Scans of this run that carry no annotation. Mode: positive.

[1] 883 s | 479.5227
#Peak m/z	RA
197.0779	100
300.9907	15
309.9794	32
330.0530	14
331.1373	17
353.1813	22
398.2262	40
421.3267	20
460.3485	22
462.3013	15

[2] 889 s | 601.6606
#Peak m/z	RA
265.1158	79
321.1359	65
393.2406	80
404.2474	58
494.3344	58
529.2095	79
535.7094	62
581.1786	100
582.2745	58
583.2941	58

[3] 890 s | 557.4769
#Peak m/z	RA
269.0531	66
272.0912	76
351.2094	49
365.2405	70
371.0908	100
431.1664	87
432.2133	61
470.3035	50
507.2486	50
526.3282	39

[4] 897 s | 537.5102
#Peak m/z	RA
197.0513	15
213.0217	8
255.0724	100
256.1149	11
352.3361	2
405.1475	3
407.7720	2
491.9491	3
518.4428	2

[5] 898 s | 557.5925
#Peak m/z	RA
302.1071	70
371.1300	99
469.3346	44
488.5563	43
526.1916	54
538.3417	61
538.9802	50
539.3418	100
541.1365	53
541.4365	46

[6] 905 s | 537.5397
#Peak m/z	RA
197.0206	10
213.1125	10
255.0977	100
256.0931	14
331.1063	4
491.2081	6
496.1465	4
497.2319	18
519.2659	8
520.4121	7

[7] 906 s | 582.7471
#Peak m/z	RA
296.0309	100
302.1300	23
314.2130	15
326.3135	46
327.2094	40
537.2055	17
552.2832	36
563.5024	25
564.4491	15
565.3811	26

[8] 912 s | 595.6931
#Peak m/z	RA
255.1114	38
256.1953	3
271.1180	22
272.1068	2
313.1434	100
314.1324	17
315.1757	2
537.4203	3

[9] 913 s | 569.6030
#Peak m/z	RA
255.1515	19
271.1115	14
313.1884	100
400.9731	10
413.2591	12
457.0925	27
469.2036	10
513.1631	70
514.1475	16
535.3441	16

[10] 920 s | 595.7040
#Peak m/z	RA
213.0765	4
255.0880	22
256.0850	3
271.1382	20
313.1322	100
314.0909	12
315.1297	3
343.0831	2
537.3732	3
549.2499	4

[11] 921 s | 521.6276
#Peak m/z	RA
239.0600	55
461.3354	100
462.3644	42
463.2656	14
474.5807	9
474.9928	12
475.3133	9
476.2763	11
503.2531	9
505.2477	10

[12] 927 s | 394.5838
#Peak m/z	RA
133.0048	7
134.0841	100
135.0763	7
252.0987	6
268.1015	5
282.1847	8
308.2081	9
322.1937	32
323.2322	28
324.2220	5

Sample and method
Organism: Fungi
MS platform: amaZon X
Preparation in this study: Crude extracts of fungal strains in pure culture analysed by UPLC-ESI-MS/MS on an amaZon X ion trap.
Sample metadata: setting: root endosphere isolate; material: crude extract of pure fungal culture; method: UPLC-ESI-MS/MS, amaZon X
Data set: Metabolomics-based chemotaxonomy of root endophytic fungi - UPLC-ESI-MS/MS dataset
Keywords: Endophytes, Fungi
MassIVE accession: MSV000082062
